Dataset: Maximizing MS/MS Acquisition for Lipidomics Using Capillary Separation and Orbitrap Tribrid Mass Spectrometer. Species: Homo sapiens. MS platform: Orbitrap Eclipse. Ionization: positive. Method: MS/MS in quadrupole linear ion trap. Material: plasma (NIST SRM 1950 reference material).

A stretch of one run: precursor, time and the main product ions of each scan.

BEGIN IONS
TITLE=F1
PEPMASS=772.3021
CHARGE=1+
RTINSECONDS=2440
83.0390 4
86.0930 4
97.1170 3
149.0370 8
166.9520 5
184.0520 100
220.7970 3
221.1010 16
225.0051 16
239.1040 24
268.1901 13
281.0200 3
295.1250 17
299.0040 16
313.0670 3
369.0130 9
464.7010 3
490.0030 9
506.8290 3
534.0190 3
711.9920 3
728.5500 5
END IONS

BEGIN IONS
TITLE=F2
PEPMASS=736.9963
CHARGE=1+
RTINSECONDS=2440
88.0310 23
184.0640 25
356.8871 34
383.7270 17
384.6910 41
385.1010 20
386.7941 18
425.6640 22
468.6620 60
469.1870 16
479.4331 17
496.0760 19
510.9350 100
514.7380 21
552.9280 70
584.8580 17
609.0580 20
616.8831 37
619.8380 35
658.6730 31
659.0511 67
695.1201 24
END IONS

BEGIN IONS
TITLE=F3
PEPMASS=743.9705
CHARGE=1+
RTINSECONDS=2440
184.0560 13
384.8060 12
400.8640 9
412.7380 37
426.8730 8
427.9571 10
428.8790 9
441.6911 8
454.7420 35
469.7770 34
483.9731 6
496.8800 47
510.8770 10
511.9230 60
525.6970 7
525.9971 7
538.9241 100
578.8430 11
592.0551 6
621.0031 100
621.5201 6
743.9650 51
END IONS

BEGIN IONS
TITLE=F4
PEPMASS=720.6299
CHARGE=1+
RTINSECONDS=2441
74.0680 100
184.1430 40
185.0970 3
351.2490 12
352.2560 10
637.1620 2
702.6650 2
720.6240 47
END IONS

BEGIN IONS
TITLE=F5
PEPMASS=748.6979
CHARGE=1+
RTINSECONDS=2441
85.1020 22
102.0971 100
146.9050 4
184.1250 49
185.0871 3
186.0160 3
285.2470 3
385.3070 7
388.3240 2
449.4970 2
482.8240 2
492.3960 2
597.9350 3
607.4911 4
624.4850 7
748.7020 9
END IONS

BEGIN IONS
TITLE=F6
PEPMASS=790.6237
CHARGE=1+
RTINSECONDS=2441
86.0651 6
125.0870 3
141.9900 5
143.1150 3
184.0341 100
185.1150 22
186.0820 11
384.6581 2
438.9521 2
447.5101 3
607.5900 2
690.6270 4
731.2980 2
END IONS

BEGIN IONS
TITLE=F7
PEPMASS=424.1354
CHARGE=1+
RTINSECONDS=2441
56.9721 9
84.1190 5
85.0270 10
88.0330 6
89.0051 14
99.0100 100
100.9211 5
112.9111 8
123.1030 6
132.9280 12
155.1310 7
241.0361 6
261.1800 6
263.0600 5
306.0080 5
322.1780 7
353.8540 92
368.0121 8
381.9640 9
396.0670 6
406.2920 8
407.2490 9
END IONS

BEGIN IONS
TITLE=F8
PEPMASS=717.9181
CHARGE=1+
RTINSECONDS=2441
146.9651 22
357.6600 44
369.3940 35
370.3370 84
371.2760 44
371.7180 31
385.7180 64
400.7310 27
401.6891 30
427.8300 57
442.7060 24
469.7990 54
484.7410 31
510.8820 22
511.9500 100
515.6750 37
522.8320 27
550.8960 34
579.8470 45
580.1560 33
592.8630 30
606.9221 35
END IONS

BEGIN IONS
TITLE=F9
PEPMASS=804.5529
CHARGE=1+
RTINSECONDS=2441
86.0421 20
94.9990 5
135.1160 3
146.9340 30
165.0870 3
184.0600 34
313.3411 13
314.2391 3
359.1750 3
439.2131 3
478.2551 3
489.3060 3
495.3020 7
522.6370 7
551.3020 3
599.5770 22
607.4740 8
621.4641 100
622.1451 6
663.8591 4
710.9440 4
745.5700 38
END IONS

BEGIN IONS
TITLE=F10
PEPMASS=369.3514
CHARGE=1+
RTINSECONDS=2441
55.0231 6
56.9790 18
71.0851 26
72.9751 30
83.0880 9
91.0571 25
95.0460 6
101.0841 43
111.0240 66
129.0750 100
147.0891 47
148.1270 9
149.0760 16
150.0060 7
150.9980 7
162.1331 7
167.0650 9
268.8860 7
285.0131 39
300.9720 15
355.0280 16
357.7340 32
END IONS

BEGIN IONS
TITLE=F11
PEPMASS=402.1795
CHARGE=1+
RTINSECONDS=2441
73.0530 16
90.9560 18
99.0220 73
100.0790 20
128.9840 10
149.0000 22
150.0461 13
167.0060 24
168.0330 12
171.0741 30
221.0721 37
222.0961 69
225.0900 77
226.0020 93
227.0160 11
227.9141 16
239.0800 38
240.0750 68
295.1471 25
296.0911 100
300.0040 29
314.0230 30
END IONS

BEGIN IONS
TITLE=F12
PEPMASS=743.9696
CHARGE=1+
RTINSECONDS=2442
184.0770 100
385.7610 10
400.9871 16
411.8780 9
428.7250 16
455.0670 9
455.5270 9
455.8321 25
469.8440 16
470.4500 13
470.8010 15
484.7831 9
488.3140 9
497.9640 25
511.9560 13
512.8420 54
527.0390 14
539.7850 69
540.2181 8
589.9540 9
620.6221 9
621.8571 53
END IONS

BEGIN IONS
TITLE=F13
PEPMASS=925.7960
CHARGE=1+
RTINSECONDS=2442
81.0160 71
91.1090 30
93.1151 37
95.0451 49
97.1340 46
109.0730 37
121.1050 33
133.0950 50
163.1020 37
270.2731 33
271.2080 31
287.2341 37
338.2721 35
339.2890 30
340.1721 50
577.4891 54
601.4781 66
602.5211 77
603.3600 45
604.4810 100
625.6971 51
628.4490 38
END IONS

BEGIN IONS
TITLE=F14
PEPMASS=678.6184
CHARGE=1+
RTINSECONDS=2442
160.9760 9
184.0550 16
358.7980 10
369.4370 11
386.7250 54
401.7340 25
402.1920 28
429.0031 20
443.8571 20
458.2500 9
470.8980 62
485.5871 11
512.2780 10
512.9280 56
527.8110 21
528.1530 12
546.7870 12
554.6100 11
555.1000 100
587.0010 18
660.6170 9
678.6270 25
END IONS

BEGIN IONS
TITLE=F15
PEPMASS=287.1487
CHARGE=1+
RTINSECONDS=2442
54.9551 15
57.0340 27
68.9680 49
73.0770 19
81.0321 39
95.0861 42
99.0711 100
105.0900 19
107.0221 15
109.0270 31
111.0740 32
117.1430 17
119.1060 17
121.0601 35
135.1610 43
147.1480 51
149.0230 16
161.0790 29
163.1680 14
175.1830 53
269.0270 27
270.9540 14
END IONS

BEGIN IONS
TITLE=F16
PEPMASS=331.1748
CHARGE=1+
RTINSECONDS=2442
57.0540 9
68.9171 5
71.0721 8
72.9390 11
81.1000 7
83.0860 6
84.9820 5
99.0001 100
107.9840 9
111.1230 6
116.9400 8
133.0720 4
149.0060 6
175.0470 11
177.1800 5
189.1321 5
223.2681 4
229.0320 14
257.0900 6
271.1200 15
274.9990 5
313.1431 6
END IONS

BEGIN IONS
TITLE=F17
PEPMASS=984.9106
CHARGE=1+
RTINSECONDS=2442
86.0610 16
95.0180 17
96.9970 22
111.0880 10
161.1770 19
176.9350 14
195.1260 13
215.0351 10
243.9581 13
247.1410 15
303.3210 10
321.3611 70
338.3250 100
338.6920 15
352.0201 11
369.2381 71
496.4110 10
501.6070 11
512.6640 12
776.7521 15
811.3830 15
816.8760 11
END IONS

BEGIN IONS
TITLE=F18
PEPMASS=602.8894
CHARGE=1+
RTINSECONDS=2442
66.9861 48
68.9351 48
81.0870 94
83.0541 25
95.0400 100
109.1461 35
121.0711 30
123.0291 21
135.1211 24
356.8670 39
384.8230 34
399.6530 40
412.4660 44
412.9311 82
426.8130 23
427.7120 78
454.7621 74
469.6860 61
483.9350 24
496.8510 33
511.9080 60
539.0040 26
END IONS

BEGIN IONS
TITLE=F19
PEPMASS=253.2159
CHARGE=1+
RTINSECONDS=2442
54.9460 24
57.0051 88
67.0010 23
69.0501 28
71.0190 24
81.0450 36
83.0440 23
85.0290 16
95.0450 32
97.0440 35
98.9570 100
109.1170 32
119.1500 28
123.0030 43
137.1161 20
141.0190 62
151.1410 21
179.0981 48
197.1250 97
199.0541 16
211.1130 21
235.0820 36
END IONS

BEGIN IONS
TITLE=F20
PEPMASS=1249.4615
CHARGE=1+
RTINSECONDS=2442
107.1070 13
109.0920 7
132.8970 7
356.8530 14
384.8971 9
399.6951 7
411.7350 10
412.9521 7
454.8600 15
469.8180 13
492.6571 11
511.8260 26
530.8500 7
538.9350 34
570.9760 8
577.0071 18
594.8701 18
608.8881 12
613.0830 10
614.8710 7
619.6960 17
620.8520 100
END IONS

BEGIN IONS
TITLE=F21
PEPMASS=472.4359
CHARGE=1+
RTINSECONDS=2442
85.0410 11
88.0671 19
89.9380 12
102.0440 100
135.0670 11
177.1851 24
186.1680 15
194.8591 13
213.0590 13
230.8540 14
231.2090 38
301.0750 12
321.2560 10
325.9340 12
356.3110 14
356.7970 65
357.2760 16
358.4110 10
358.8190 17
401.3430 25
403.1090 11
455.1271 16
END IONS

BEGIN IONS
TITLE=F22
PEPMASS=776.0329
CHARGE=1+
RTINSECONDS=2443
356.7420 26
384.9691 24
399.8390 15
400.8840 21
426.8060 69
441.7670 39
442.7421 19
468.9160 68
483.8530 41
510.9610 100
514.5931 26
514.9241 30
515.8030 22
525.8491 16
526.9070 30
542.8890 71
552.9740 17
564.8840 14
579.0021 59
591.7531 17
606.0380 65
716.0110 53
END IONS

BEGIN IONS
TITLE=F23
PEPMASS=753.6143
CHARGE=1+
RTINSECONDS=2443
86.1000 3
184.0470 100
184.9890 27
185.9520 11
570.5880 9
END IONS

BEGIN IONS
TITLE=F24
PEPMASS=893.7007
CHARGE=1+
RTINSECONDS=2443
85.9871 13
147.0950 15
164.9661 14
245.9200 32
294.9460 17
307.1851 13
422.4530 17
529.0760 13
558.7370 12
578.4590 15
599.5311 10
603.7190 17
613.4800 19
625.5350 89
625.9720 16
712.5601 11
749.7000 31
750.1300 12
776.7300 10
808.5970 100
809.1201 17
846.7241 17
END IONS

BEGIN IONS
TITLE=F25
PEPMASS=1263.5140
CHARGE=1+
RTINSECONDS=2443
119.0861 48
145.0270 45
147.1430 99
161.0140 100
356.7771 66
369.3620 64
384.8000 46
526.9150 51
555.1080 48
573.0220 41
576.7960 79
594.7720 49
600.8331 48
612.9070 43
639.1390 43
640.2050 42
642.9811 49
656.9100 49
679.0310 56
697.1310 94
699.1520 46
740.0630 42
END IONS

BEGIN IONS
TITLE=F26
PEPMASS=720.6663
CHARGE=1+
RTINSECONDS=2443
73.9911 100
184.1360 32
351.2930 3
660.9250 2
END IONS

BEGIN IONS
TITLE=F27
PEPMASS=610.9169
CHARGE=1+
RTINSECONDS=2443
73.0200 9
91.0010 11
166.9930 6
222.1431 9
239.1080 20
240.1830 9
284.9281 16
285.8701 13
299.0510 12
299.9570 8
328.9360 6
354.9620 84
356.0140 100
384.9140 14
416.1340 10
420.1180 7
426.9701 19
468.8770 21
483.7450 9
510.8321 28
511.3020 6
514.7950 13
END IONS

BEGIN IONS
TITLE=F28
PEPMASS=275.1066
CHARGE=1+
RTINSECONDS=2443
57.0721 15
69.0560 12
71.0790 11
81.0320 13
95.0690 24
104.9960 100
107.0040 11
111.1180 8
121.1520 13
123.0281 21
133.0320 10
135.0630 12
147.0260 12
149.1490 10
172.9790 13
177.1040 9
196.9951 57
205.0671 11
215.2440 11
217.0660 11
229.1091 9
257.1590 40
END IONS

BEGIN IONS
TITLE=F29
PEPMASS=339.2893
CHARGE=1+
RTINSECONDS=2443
54.9190 27
57.0860 65
69.0141 100
70.0631 21
71.1010 45
80.9861 46
83.0650 80
84.0301 22
85.1170 28
95.1000 42
98.1001 22
100.0800 19
107.0460 18
109.0850 39
111.1311 39
112.0520 32
114.0800 22
121.0420 35
125.1051 20
135.0460 28
283.0851 47
322.2760 42
END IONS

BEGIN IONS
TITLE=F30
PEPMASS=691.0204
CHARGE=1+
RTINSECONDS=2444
165.8680 21
356.7560 30
357.6771 20
372.7541 30
380.8940 27
422.7400 45
424.3800 20
440.7891 35
464.9401 41
469.9261 39
477.0101 27
479.8511 34
493.9630 34
506.9131 100
507.9951 22
521.6950 40
522.0870 50
525.0050 27
548.9400 80
553.8560 20
566.9850 33
631.2270 22
END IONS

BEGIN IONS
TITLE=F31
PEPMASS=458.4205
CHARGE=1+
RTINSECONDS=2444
56.9080 13
70.9621 12
73.9640 11
88.0781 28
88.9310 8
97.0711 6
102.0860 11
109.0370 26
127.0820 100
153.1001 15
181.0210 26
199.1821 9
202.1731 8
203.0920 43
209.2301 10
212.1930 9
308.3620 88
315.0970 9
358.7331 10
392.9950 7
401.2310 7
402.7620 7
END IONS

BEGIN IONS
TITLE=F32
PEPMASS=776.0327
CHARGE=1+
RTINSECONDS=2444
384.6780 13
385.7641 22
426.8640 21
427.7160 42
442.9460 14
443.7840 16
468.6620 18
469.1310 15
469.8910 35
484.7271 19
510.8610 22
511.9301 100
515.7530 50
527.8810 13
543.8820 48
554.0090 17
579.9110 43
592.8430 19
606.8350 15
607.2090 18
716.9700 54
760.3921 19
END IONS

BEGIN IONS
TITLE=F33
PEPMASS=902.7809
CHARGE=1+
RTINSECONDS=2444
74.0380 100
95.0050 15
100.1240 12
108.9840 7
121.0581 7
135.1770 9
150.0820 9
184.0090 14
266.2490 6
597.5901 7
600.4360 8
601.4250 16
601.8170 6
602.5900 39
603.6450 51
604.3140 7
604.6190 28
604.9910 12
605.5530 28
605.9700 7
645.4551 9
646.4960 9
END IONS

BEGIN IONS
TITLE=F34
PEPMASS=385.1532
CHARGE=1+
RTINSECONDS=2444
73.0161 21
90.9950 15
149.0251 19
151.1001 16
167.0270 10
169.0920 11
221.0461 25
222.0880 11
223.1331 30
225.0230 46
225.9690 40
227.0150 100
229.0850 6
239.1220 33
241.0690 48
283.1490 11
297.0880 16
298.9620 15
301.0960 30
315.0920 10
331.1870 6
358.7220 45
END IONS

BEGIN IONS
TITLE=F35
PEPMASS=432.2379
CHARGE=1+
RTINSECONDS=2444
57.0400 3
73.0191 2
82.9910 3
90.9670 4
99.0690 2
119.1250 100
129.0240 2
133.0621 3
134.9950 37
147.0591 4
149.0820 2
166.8400 2
202.2020 3
209.0820 3
346.0230 3
355.2951 4
360.9180 2
361.3140 3
361.9520 5
397.2121 4
413.9200 3
415.3501 3
END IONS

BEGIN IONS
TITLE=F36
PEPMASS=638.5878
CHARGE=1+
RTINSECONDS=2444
80.9031 7
95.1070 11
123.1420 7
135.0591 13
149.0990 9
163.1380 12
175.2261 7
243.0351 8
255.2481 14
338.9880 12
339.3061 85
358.8191 14
369.2531 100
402.4661 13
430.9590 9
456.8271 8
470.6631 9
500.8541 13
515.1010 7
526.4240 11
582.2800 20
603.4850 48
END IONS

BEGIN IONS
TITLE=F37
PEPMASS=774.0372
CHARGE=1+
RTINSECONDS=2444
149.0620 41
167.0311 36
184.1630 42
221.1790 84
221.8790 28
225.0890 100
226.0591 29
238.9830 93
240.0371 38
295.1610 37
296.1200 32
299.0271 41
299.9370 56
370.2660 33
423.8050 38
465.7690 49
480.8150 28
507.8961 59
511.9200 43
539.8830 51
575.9210 26
712.9880 25
END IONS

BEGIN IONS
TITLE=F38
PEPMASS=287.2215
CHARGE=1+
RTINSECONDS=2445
62.9910 18
68.9700 49
93.1070 20
95.1310 39
97.0820 26
99.0310 100
105.0820 20
109.1301 31
111.0510 51
119.1311 22
121.1270 44
123.1310 22
133.0820 48
135.0320 60
147.0751 51
149.1490 24
160.9940 58
162.9810 22
175.0340 53
189.0790 24
203.1181 18
269.0300 25
END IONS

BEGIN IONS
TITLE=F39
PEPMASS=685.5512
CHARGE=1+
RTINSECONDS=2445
73.0150 2
81.0240 3
95.0630 3
109.0620 4
121.0881 2
122.9710 2
184.0141 4
224.9730 3
239.1120 3
239.9610 2
272.2650 2
284.8650 2
285.1930 3
317.1210 4
355.9250 7
359.0470 5
359.7521 4
360.2250 2
379.2220 2
429.0331 4
430.1500 4
570.5170 100
END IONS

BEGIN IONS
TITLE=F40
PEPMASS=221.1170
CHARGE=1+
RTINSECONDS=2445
56.9740 8
73.0390 100
73.9881 51
75.0280 5
78.9151 5
86.9710 9
88.0720 5
91.1111 97
91.9591 54
95.0710 5
96.0121 8
121.0780 4
137.1030 7
148.0170 3
152.0580 4
162.0570 7
164.9770 4
166.1190 8
179.9991 14
194.1020 8
204.2340 4
208.0180 5
END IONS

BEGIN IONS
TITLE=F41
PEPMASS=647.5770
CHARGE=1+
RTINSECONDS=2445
78.9531 20
81.1170 56
94.8830 36
97.1321 19
252.3190 22
262.2331 100
264.1510 54
265.1581 20
280.1480 21
282.3340 25
285.2860 41
304.3560 20
333.1950 24
439.4850 28
440.3521 40
480.2801 29
506.8500 21
525.1691 26
536.3320 30
592.5910 22
630.4161 20
630.7390 22
END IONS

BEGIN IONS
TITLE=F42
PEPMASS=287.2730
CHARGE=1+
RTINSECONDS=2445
57.0290 48
69.0621 93
71.0651 33
83.0640 31
93.0350 35
95.0370 59
97.0651 34
99.0370 80
107.0560 60
109.1070 67
111.1180 88
121.0671 45
123.1320 36
133.1290 48
135.1200 80
147.0641 74
149.0020 38
161.0781 40
175.1610 100
191.0961 33
226.9370 30
269.0930 69
END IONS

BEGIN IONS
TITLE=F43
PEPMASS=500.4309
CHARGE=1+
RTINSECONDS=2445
55.9341 5
58.9340 7
74.0581 100
102.0350 11
117.1180 3
147.1661 3
158.8630 3
193.0760 2
203.1400 12
285.3050 3
327.1500 3
358.9910 4
388.1241 3
401.8970 2
402.8151 4
440.0690 2
444.2500 8
458.3411 3
464.1950 2
END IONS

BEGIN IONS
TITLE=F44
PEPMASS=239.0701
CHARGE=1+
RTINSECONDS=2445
57.0120 32
58.9690 10
72.9631 28
81.0520 8
83.0540 8
89.0950 24
91.0480 49
95.0011 14
105.0151 22
109.1210 11
119.0690 11
123.0200 13
133.0790 10
136.9720 12
162.9071 9
165.0440 8
182.9740 8
193.0801 10
197.1050 12
211.0910 8
221.0981 100
221.8150 11
END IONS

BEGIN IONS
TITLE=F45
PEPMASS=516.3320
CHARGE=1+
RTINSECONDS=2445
85.0400 10
88.0170 4
102.0950 100
109.0761 2
119.0970 23
120.9970 3
127.0031 4
204.1461 2
327.2400 11
346.1971 3
355.3530 17
415.1580 2
444.8010 2
453.2740 2
480.2320 2
END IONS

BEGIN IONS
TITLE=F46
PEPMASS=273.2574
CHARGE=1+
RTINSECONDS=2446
55.0580 36
57.0230 61
68.9201 48
81.0710 73
83.1050 36
95.0120 63
97.0480 47
105.0590 52
107.1080 68
109.1080 82
119.0440 94
121.1310 38
133.0381 87
135.1320 31
147.0641 100
149.0260 50
161.0331 70
162.9910 43
175.0810 57
217.1580 38
231.0860 56
255.0680 81
END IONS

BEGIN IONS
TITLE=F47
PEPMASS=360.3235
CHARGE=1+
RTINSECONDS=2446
54.9140 8
57.0240 6
67.0050 2
71.0571 5
72.9610 4
81.0230 7
91.0100 7
95.0220 5
96.9720 4
99.0670 100
100.0171 41
109.0291 6
123.1221 3
163.1541 2
176.9780 4
225.0800 2
226.0930 4
269.1540 5
270.1090 18
325.0900 3
340.9180 2
END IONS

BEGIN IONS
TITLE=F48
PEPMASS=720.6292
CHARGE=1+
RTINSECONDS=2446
74.0210 100
74.9980 7
97.0001 7
123.0380 9
146.9470 20
184.0060 45
185.0060 17
230.1661 6
283.2681 6
391.2891 7
417.0650 7
523.0851 10
576.4680 12
576.8981 7
598.4950 51
599.0110 7
607.4420 8
648.3701 8
652.6080 6
660.8780 6
669.4811 9
704.8580 11
END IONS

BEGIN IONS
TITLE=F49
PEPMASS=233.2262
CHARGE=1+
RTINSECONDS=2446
56.9580 100
69.0230 29
78.9030 20
80.9610 21
83.0721 19
93.0670 37
94.9700 34
105.0240 23
107.0180 44
109.0580 24
121.0710 45
133.0960 22
135.0981 41
144.9900 22
149.0890 49
162.9870 21
172.9410 21
177.0570 64
187.1001 27
191.1170 38
205.0270 26
214.9790 27
END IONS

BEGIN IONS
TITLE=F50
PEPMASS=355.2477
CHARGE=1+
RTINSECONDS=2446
56.9580 32
69.0640 7
72.9150 72
74.0701 28
74.9890 7
84.9871 5
91.0650 69
92.0431 20
123.1380 8
160.9381 13
164.9520 7
249.0130 7
250.3040 8
268.0220 13
268.9290 8
269.9001 12
270.2730 8
278.2740 7
284.9911 33
285.9781 100
321.2820 6
338.0491 6
END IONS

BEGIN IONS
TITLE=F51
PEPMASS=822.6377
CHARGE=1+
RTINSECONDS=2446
81.0921 8
83.0510 8
97.0860 5
109.1120 9
110.0901 5
123.1160 5
135.0440 5
184.0031 100
521.3770 7
522.4570 15
523.5480 26
524.4910 47
525.5411 47
547.4620 16
548.4420 49
549.4581 66
550.5861 21
551.5770 26
576.5441 30
577.5341 44
579.5831 6
605.5210 5
END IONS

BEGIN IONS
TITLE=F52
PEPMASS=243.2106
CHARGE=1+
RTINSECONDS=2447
54.9590 71
56.9320 53
69.0680 23
81.0380 41
95.1230 90
102.1060 56
105.0781 38
107.0150 47
109.0650 54
112.9990 49
121.1580 44
131.1340 35
133.1310 53
135.1070 56
147.0051 100
149.0381 33
159.0690 51
161.1180 60
187.2050 42
197.1111 24
215.1311 29
224.9190 24
END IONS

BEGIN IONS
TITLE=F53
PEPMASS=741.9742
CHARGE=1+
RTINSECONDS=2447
184.1811 18
354.7030 10
382.8630 12
398.6951 12
410.7500 35
425.7240 26
439.6940 13
452.8481 35
467.9830 8
481.9861 11
483.0340 12
494.6981 38
495.0660 37
509.8340 67
523.8290 20
534.5800 14
536.9171 100
568.9460 9
576.6880 12
577.0880 10
618.9080 77
741.9650 52
END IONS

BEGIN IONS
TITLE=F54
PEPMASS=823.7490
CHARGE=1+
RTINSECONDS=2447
71.0661 7
86.0830 7
184.1580 100
185.2150 7
212.0720 7
523.4770 19
524.5000 18
525.3710 20
525.7380 19
526.4401 10
526.7440 6
548.4850 12
549.5430 28
550.5960 28
551.5760 17
552.4401 13
576.4950 10
577.3431 9
577.6771 14
578.6550 24
640.5930 29
764.5391 19
END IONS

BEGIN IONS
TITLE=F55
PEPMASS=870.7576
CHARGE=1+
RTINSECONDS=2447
80.9901 48
83.0550 26
95.0721 44
109.0400 45
135.1211 31
147.1090 30
523.4400 57
524.5840 54
549.5390 29
550.4760 37
551.6301 23
552.4860 30
573.4810 81
574.6091 74
575.5590 38
576.5360 99
577.5811 22
578.5991 23
597.4500 32
598.5840 100
600.4641 59
601.5780 23
END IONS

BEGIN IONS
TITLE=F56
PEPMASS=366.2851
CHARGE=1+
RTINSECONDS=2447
54.9631 8
57.0080 59
58.9140 22
71.0531 11
83.1060 8
84.9780 9
88.0540 27
97.0081 17
99.1000 13
101.0150 33
114.9770 9
142.0360 15
148.8301 8
157.1270 13
184.2070 9
227.8640 12
284.3090 15
306.1271 10
324.1840 10
331.1650 22
348.0730 10
366.2801 100
END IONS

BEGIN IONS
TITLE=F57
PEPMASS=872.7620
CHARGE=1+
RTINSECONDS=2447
147.1821 2
151.1830 2
161.1980 3
163.1801 3
264.3130 8
265.2880 2
337.3830 2
574.7180 4
575.6870 29
576.6190 89
577.5520 100
599.6310 10
600.6100 43
601.5490 57
602.5800 4
603.5830 5
857.8411 2
END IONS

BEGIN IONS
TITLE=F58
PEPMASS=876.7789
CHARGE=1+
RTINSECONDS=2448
81.0171 20
81.9580 7
93.0740 5
95.0600 21
96.0700 6
97.1120 6
109.0820 13
121.0490 7
123.1001 8
184.0491 17
263.2740 7
264.3010 8
265.1910 8
575.6381 9
576.5910 36
577.5260 78
578.5140 100
579.5441 68
600.6121 12
601.5070 29
602.5260 59
603.5430 44
END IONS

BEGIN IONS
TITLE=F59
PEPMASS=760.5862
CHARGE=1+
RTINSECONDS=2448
86.0560 3
184.0630 100
185.0531 28
186.0921 12
END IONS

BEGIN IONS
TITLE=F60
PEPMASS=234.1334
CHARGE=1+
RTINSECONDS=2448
44.9400 23
54.9730 20
56.9401 17
69.0360 5
70.0321 5
80.9350 5
82.9821 13
93.0601 6
99.0021 6
100.9580 7
107.1251 5
107.8451 7
111.1280 56
122.0001 10
128.9720 13
132.0140 6
147.0920 14
155.0380 81
173.0280 100
174.2161 8
199.0331 12
217.0430 95
END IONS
